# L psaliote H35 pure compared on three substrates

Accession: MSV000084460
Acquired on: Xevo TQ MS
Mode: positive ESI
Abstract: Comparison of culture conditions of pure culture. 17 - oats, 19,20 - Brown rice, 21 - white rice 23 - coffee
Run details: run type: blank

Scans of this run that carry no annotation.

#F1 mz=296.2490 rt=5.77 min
strong (>30%): 256.2608 215.8873 115.9666 189.8644 171.8601 216.9029
medium (5-30%): 174.8643 213.8897 171.8492 216.8848 168.8749 117.9602 239.2346 201.0491 257.2748 155.8647 217.8936 216.0031

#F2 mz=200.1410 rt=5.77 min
strong (>30%): 117.9329 160.9862 100.9646 114.9581 156.0928 157.1039 115.9646 200.1424 117.9640 102.0933 160.1168 116.9311 80.9443 88.0780 185.0755 183.0772 130.1293 121.9702

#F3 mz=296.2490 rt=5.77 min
strong (>30%): 215.8900 216.8926 256.2630 189.8652 217.8618
medium (5-30%): 217.8839 171.8515 212.8802 115.9643 188.9126 257.2677 174.8612 256.2941 160.9151 176.8557 257.2461 185.8789 172.8662

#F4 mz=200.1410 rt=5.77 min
strong (>30%): 117.9597 89.9344 96.9627 200.1384 116.9742
medium (5-30%): 185.9032 158.9624 160.1156 88.0784 146.0738 169.0120 117.9299 116.9973 145.0552 157.1028 158.1496 171.0871 103.0571

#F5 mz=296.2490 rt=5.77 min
strong (>30%): 215.8868 189.8646 256.2624 216.8926 213.8987
medium (5-30%): 172.8632 217.8842 188.9023 171.8562 171.8446 167.8666 217.8600 257.2691 168.8819 115.9607 197.8787 185.8732 184.9761

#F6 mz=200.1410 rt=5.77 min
strong (>30%): 158.0071 114.9587 96.9620 128.9571 117.9617 200.1392 163.0227 118.9661 141.0690 161.9912 142.9640
medium (5-30%): 120.9816 129.0915 184.0864 102.0971 181.1181 76.9332 124.9517

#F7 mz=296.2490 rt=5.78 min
strong (>30%): 215.8903 189.8654
medium (5-30%): 174.8577 217.8600 188.9070 216.9049 216.8821 256.2609 257.2680 115.9638 171.8537 217.8890 187.8689 195.8809 185.8714 212.8816 183.0755 172.8582

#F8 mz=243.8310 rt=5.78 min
strong (>30%): 226.9435 176.1608 76.0673
medium (5-30%): 197.9932 187.1227 229.8657 91.1146 111.9224 184.9138 57.9333

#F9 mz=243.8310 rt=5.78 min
strong (>30%): 114.9558 204.0156 175.0219 124.0887 207.0291 242.2857 161.0073 82.0695 201.2106 205.1002
medium (5-30%): 164.9890 131.1599 159.1119 206.8891 107.0864 201.1138 216.0657 237.8866

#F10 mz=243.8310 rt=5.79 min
strong (>30%): 242.2808 218.0723 160.9828 184.9235 197.0894 116.9496 114.9575
medium (5-30%): 200.9342 207.0326 115.9510 96.9351 163.0064 71.0874 73.0292 201.0577 131.1640 201.9499 216.0898

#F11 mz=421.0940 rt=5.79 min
strong (>30%): 205.7979 203.0034 340.1163 337.1120 152.0503 110.9010 239.9286 250.0757 63.9646 217.8258 294.9285 231.2928 409.0990 81.9527 262.9839 76.9879

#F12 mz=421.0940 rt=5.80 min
strong (>30%): 248.7863 295.2068 299.9788 321.1414 293.0327 361.7916 186.8871 314.8122 381.3233 241.9876 266.8744 305.1184 365.7915 339.1421 379.1615 278.7980 187.1473 292.0943

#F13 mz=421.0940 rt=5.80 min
strong (>30%): 401.1666 321.0770 237.0163 289.6860 177.1668 143.9553 341.1977 206.1083
medium (5-30%): 402.9688 223.8519 299.1456 374.2155 293.7947 381.4052 322.7902 269.7978 338.9803 378.2679

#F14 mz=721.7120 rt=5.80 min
strong (>30%): 380.3173
medium (5-30%): 439.3906 431.8620 381.3194 698.2302 313.2800 160.0123 335.1170 243.8986 381.3333 280.2399 178.0430 719.7014 138.8515 363.3525 525.4721 467.8983 297.2488

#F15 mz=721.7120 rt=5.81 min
strong (>30%): 380.3193
medium (5-30%): 497.8795 381.3172 533.7661 533.6369 533.7013 695.2780 525.1992 638.0619 217.0962 181.0575 403.8279 601.5641 496.6776 419.2513 439.3863 175.0914 576.4149

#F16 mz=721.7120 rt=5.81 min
strong (>30%): 380.3195 179.0646 381.3206
medium (5-30%): 439.3748 227.1343 439.4106 87.0434 462.6859 716.6949 706.1263 717.8804 438.3314 309.0970 297.0573 574.9487 655.9810 310.1051 690.3381

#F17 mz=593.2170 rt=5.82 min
strong (>30%): 88.0229 296.9039 547.1808 393.3003 132.9657 449.7665 584.3969 258.1895 51.9860 133.0906 54.9009 535.6495 280.0279 399.3932
medium (5-30%): 367.9391 229.7653 111.0451 268.8016

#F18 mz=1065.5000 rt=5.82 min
strong (>30%): 266.9686
medium (5-30%): 261.2455 173.0743 385.3102 273.0634 349.2911 903.5744 390.9423 415.6628 714.6813 980.1415 1059.6738 277.1361 784.2377 790.2251 808.1349 679.9136 777.1849

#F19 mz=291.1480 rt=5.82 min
strong (>30%): 249.1858 245.0865 250.1872
medium (5-30%): 167.8579
weak (<5%): 209.9370 208.8896 233.1518 251.1872 248.1582

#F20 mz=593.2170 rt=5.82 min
strong (>30%): 194.9383 186.9030 133.0902 545.1337 354.9823
medium (5-30%): 572.2063 278.1783 153.9547 447.0315 547.1822 548.1896 193.0446 387.2104 555.0932 434.6806 471.0304 473.8946 566.1906

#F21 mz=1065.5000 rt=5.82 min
strong (>30%): 304.1851 206.1185 188.0945 649.2057 622.4933 637.5176 583.2272 787.9081 1034.3713 98.0939 714.1994 636.3165 649.7479 711.2313
medium (5-30%): 547.9223 810.9745 898.3958 786.2663

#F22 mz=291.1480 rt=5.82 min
strong (>30%): 249.1857
medium (5-30%): 250.1828

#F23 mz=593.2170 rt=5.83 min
strong (>30%): 547.1721 548.1935 422.7843 200.0108 121.0650 566.7887 422.8954 445.7262 397.1463 467.4280 357.0622 385.3706 350.1826 460.1308 289.1541 472.8059 557.2953 511.3443

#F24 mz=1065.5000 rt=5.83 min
strong (>30%): 315.1581 333.1858 717.2230 887.8262 682.7369 811.9080 777.1489 608.2353 886.1069 570.3400 821.3051 848.5193 552.0184 737.0333 923.2595 254.1139 163.1450
medium (5-30%): 111.0402

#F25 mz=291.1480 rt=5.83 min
strong (>30%): 249.1852
medium (5-30%): 250.1889 167.8644

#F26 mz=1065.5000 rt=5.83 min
strong (>30%): 365.3762 441.8128 311.2966 490.7273 656.7311 558.9267 582.0141 855.3732 382.2787
medium (5-30%): 455.9429 893.6741 797.3557 527.1965 382.4593 550.9266 791.9254 779.9526 874.5116

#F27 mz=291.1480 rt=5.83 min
strong (>30%): 249.1853
medium (5-30%): 250.1868
weak (<5%): 251.1929

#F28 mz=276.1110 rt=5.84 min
strong (>30%): 201.0466
medium (5-30%): 194.9577 195.9291 203.1280 234.9646 236.0542 165.0674 202.0478 151.9221 177.9216 146.0610 236.1729 193.9781
weak (<5%): 256.0814 235.1895 259.0879 202.1217 259.1180

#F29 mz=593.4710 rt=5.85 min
strong (>30%): 133.0851 177.1095 552.1956 549.6104 555.1210 147.1189 547.1950 281.8427 483.2554 439.2800 423.7064 509.8917 511.0620 377.8827 356.0742 355.9333 511.0395 471.6678

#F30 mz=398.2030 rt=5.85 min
strong (>30%): 115.9645 304.9490 316.8120 315.8219
medium (5-30%): 315.8051 380.2909 316.9415 317.8084 281.0883 89.0630 298.8806 268.1844 305.1553 274.7864 295.1090 282.2755 77.9420 317.8235

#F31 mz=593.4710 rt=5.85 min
strong (>30%): 133.0856 463.2525 457.9558 89.0620 569.3071 576.3590 327.1974 399.6835 73.0224 177.1127
medium (5-30%): 140.9937 347.8465 425.6719 554.1614 417.0745 466.7462 423.0291 279.1016

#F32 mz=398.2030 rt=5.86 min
strong (>30%): 115.9649 317.8163 117.9608 74.9386
medium (5-30%): 311.2937 315.8115 221.2215 256.8636 274.7806 339.9701 344.2665 170.8751 296.9017 119.9528 223.8800 232.9008 255.8725 368.1862

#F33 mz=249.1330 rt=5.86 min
strong (>30%): 208.0354 192.9808 211.9951 194.9613 166.9665 123.9865 135.9471 197.0511 207.0402 213.1462 206.1101 224.0973 233.0506 162.9794 176.0068 194.1401 226.8947
medium (5-30%): 168.8637

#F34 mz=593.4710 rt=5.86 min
strong (>30%): 177.1141 102.0674 435.9983 133.0882 171.8723 236.0915 327.9279 577.2316 155.0735 397.0223 89.0563 449.2325 161.0950 370.0311 185.1447 280.2631 396.2096 463.8967

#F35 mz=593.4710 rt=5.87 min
strong (>30%): 314.0047 500.7241 89.0639 134.0935 355.0702 239.1407 441.7231 577.1649 366.6760 481.7159 167.0663 354.7586 427.6816 426.7140 541.9906 273.8596 382.8258 451.6643

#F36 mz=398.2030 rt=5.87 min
strong (>30%): 315.8125 317.8176 117.9603 115.9640 318.7847 274.7840 283.2704 296.2869 325.0492
medium (5-30%): 317.0114 273.7899 252.9567 317.7969 163.9775 356.1544 85.1004 264.8241 356.7888

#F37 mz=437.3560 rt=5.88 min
strong (>30%): 398.2280 210.1847 402.3320 311.0071 385.3098 384.3287 420.3428 403.3407 220.0984 367.3021 313.8081 403.3181 210.1975 408.9380 386.3153 402.3615
medium (5-30%): 315.7965 159.1074

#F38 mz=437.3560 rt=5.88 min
strong (>30%): 385.3147 402.3395 210.1811 398.2286 384.3246 367.2967
medium (5-30%): 403.3423 386.3154 349.2780 420.3464 131.0855 403.3064 315.8079 355.7135 313.7541 314.7664 245.1882 121.1033

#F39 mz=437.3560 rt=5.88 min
strong (>30%): 385.3111 384.3309 210.1864 398.2253 402.3371
medium (5-30%): 403.3159 386.3135 234.1721 115.9639 403.3316 367.2991 420.3422 368.2992 355.7140 81.0695 289.2273 95.0867 315.7913

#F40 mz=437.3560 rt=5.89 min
strong (>30%): 385.3103 402.3362 384.3288 398.2254
medium (5-30%): 420.3470 403.3362 386.3094 367.3052 210.1817 81.0691 315.8205 145.0997 404.3250 396.4149 211.1843 386.3322 133.0997 191.1124

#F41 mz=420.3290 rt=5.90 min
strong (>30%): 385.3136 402.3371
medium (5-30%): 403.3360 297.0038 277.2290 403.3152 367.3004 386.3174 235.8482 384.3235 197.1306 213.1751 297.8159 404.3223 219.1770 368.3066 357.1818 262.2220

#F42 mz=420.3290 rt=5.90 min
strong (>30%): 402.3368 385.3152 367.2966 386.3129 384.3235 403.3221
medium (5-30%): 406.3393 385.3325 296.8939 265.1449 373.3308 338.8490 403.3513 368.2982 375.3236 173.1343 388.3009 385.2916

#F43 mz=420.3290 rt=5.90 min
strong (>30%): 385.3116 402.3384 403.3194 213.1581 367.2943
medium (5-30%): 386.3088 384.3224 385.2904 400.9847 358.3252 290.2280 403.3415 342.3198 329.0016 368.3145 161.1359 212.9131 135.1200

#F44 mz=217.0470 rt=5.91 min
strong (>30%): 133.9343 137.9891 135.9274
medium (5-30%): 137.1599 96.9617 177.0947 201.0473 146.0974 92.9020 137.9140 136.9308 98.9590 203.1431 97.0434 108.0443 137.0054 151.9396 135.9152

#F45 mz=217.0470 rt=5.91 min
strong (>30%): 133.9295 96.9597 137.9870 159.0225
medium (5-30%): 161.0592 95.9644 163.0636 124.9743 95.9039 121.0995 55.9377 174.0692 135.9255 135.9347 132.9265 137.9241 167.1003 217.0501

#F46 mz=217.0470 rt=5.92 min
strong (>30%): 137.9882 135.9241 96.9631
medium (5-30%): 137.9259 134.9311 141.0180 113.0309 135.9970 133.9339 195.0056 201.0430 161.0695 175.0862 121.0263 107.0894 111.0812 136.9482 201.0523

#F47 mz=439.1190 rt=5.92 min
strong (>30%): 116.0530 439.1183 93.9614 149.0647 315.8057 113.9089 115.9631 384.8466 398.2241 341.1596 172.1187 358.1510 284.9001 315.7854 319.7996 303.9084 273.7744
medium (5-30%): 424.8322

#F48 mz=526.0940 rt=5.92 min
strong (>30%): 314.7418 140.1435 221.1402 380.3195 445.7971 465.2480 386.7971 478.1139 524.5798 339.9658 406.6744 243.0748
medium (5-30%): 487.2205 406.1236 89.0578 482.8849 377.7946 406.7967

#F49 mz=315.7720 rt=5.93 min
strong (>30%): 232.0330 233.8589 203.0586 300.2081 135.9187 156.1367 214.9884 173.9812 217.8600 261.1236 235.8475 247.0134 68.9499 272.2035 192.9106 242.9688
medium (5-30%): 279.0868 161.0860

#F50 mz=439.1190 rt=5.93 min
strong (>30%): 116.0529 172.1138 315.7869 398.2343 319.7938 140.1447 115.9660 203.1871 281.7645 317.7834 293.9217 315.8186 213.7955 337.1786 386.3141 270.0061
medium (5-30%): 117.9583 274.7897

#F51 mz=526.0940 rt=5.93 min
strong (>30%): 140.1405 133.0895 478.1079 350.1425 487.0149 291.0151 403.7176 524.5778 366.6888 366.8076 446.0902 141.1464 177.1059 312.8135 283.1958 350.9734 328.1989 468.9900

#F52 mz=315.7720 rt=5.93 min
strong (>30%): 72.0787 232.8467 253.1008 274.8910 232.8647 219.8701 172.8722 178.9571 227.8566 260.0460
medium (5-30%): 235.8533 300.1079 174.9116 236.9146 188.1478 196.8620 271.1979 279.1947

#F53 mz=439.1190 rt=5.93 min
strong (>30%): 172.1148 248.1228 439.1171 319.7859 117.9602 382.0619 315.8138 115.9617 268.1120 234.0347 357.1575 386.3189 213.7919 267.0063 398.2376 317.8005 284.7852
medium (5-30%): 315.7813

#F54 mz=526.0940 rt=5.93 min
strong (>30%): 133.0864 319.9186 365.1412 507.2996 442.3669 103.0446 243.0715 290.1279 410.6971 375.7215 267.1453 287.9356 236.0480 369.8051 443.0927 385.0307
medium (5-30%): 81.0741 371.8031

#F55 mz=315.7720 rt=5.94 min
strong (>30%): 187.8711 235.9780 197.0252 230.9561 191.9194 298.2191 298.2480 241.2011 301.0995 222.8950 158.0823 205.9356 219.1731
medium (5-30%): 273.9834 135.9243 151.0141 164.0043 169.0349

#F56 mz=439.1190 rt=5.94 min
strong (>30%): 172.1173 357.1469 398.2345 319.7766 287.8053 329.1614 379.7863 398.2605 315.7925 315.8167 317.7864 211.1921 317.8157 319.8121 316.7910 316.8139 153.0155 312.9881

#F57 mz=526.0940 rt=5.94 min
strong (>30%): 405.7090 446.7373 133.0877 185.8880 318.8244 403.8525 446.8028 371.7890
medium (5-30%): 375.1456 420.2192 110.0786 89.0606 155.0737 328.1944 384.7763 364.6864 526.0941 404.7988

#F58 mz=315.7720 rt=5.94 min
strong (>30%): 135.9278 215.8691 170.8692 236.0582 133.9341 275.9238 275.2068 205.0763 257.9016 195.0369 275.1201 232.9551
medium (5-30%): 217.8606 172.8759 175.8686 196.8634 216.8658 219.8656

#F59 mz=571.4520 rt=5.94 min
strong (>30%): 236.8614 161.1287 89.0577 286.8826 382.6755
medium (5-30%): 377.2082 204.8771 328.3744 327.9510 519.7943 356.8058 127.0636 371.1732 418.8883 347.1745 166.0717 387.8705 79.9821

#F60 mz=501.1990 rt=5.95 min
strong (>30%): 501.1960
medium (5-30%): 436.7022 381.1136 376.7192 374.6585 334.7169 348.7242 380.1510 229.9528 421.2302
weak (<5%): 463.1385 484.2784 379.0122 419.7075 337.1143 378.7169 399.7255 378.1080
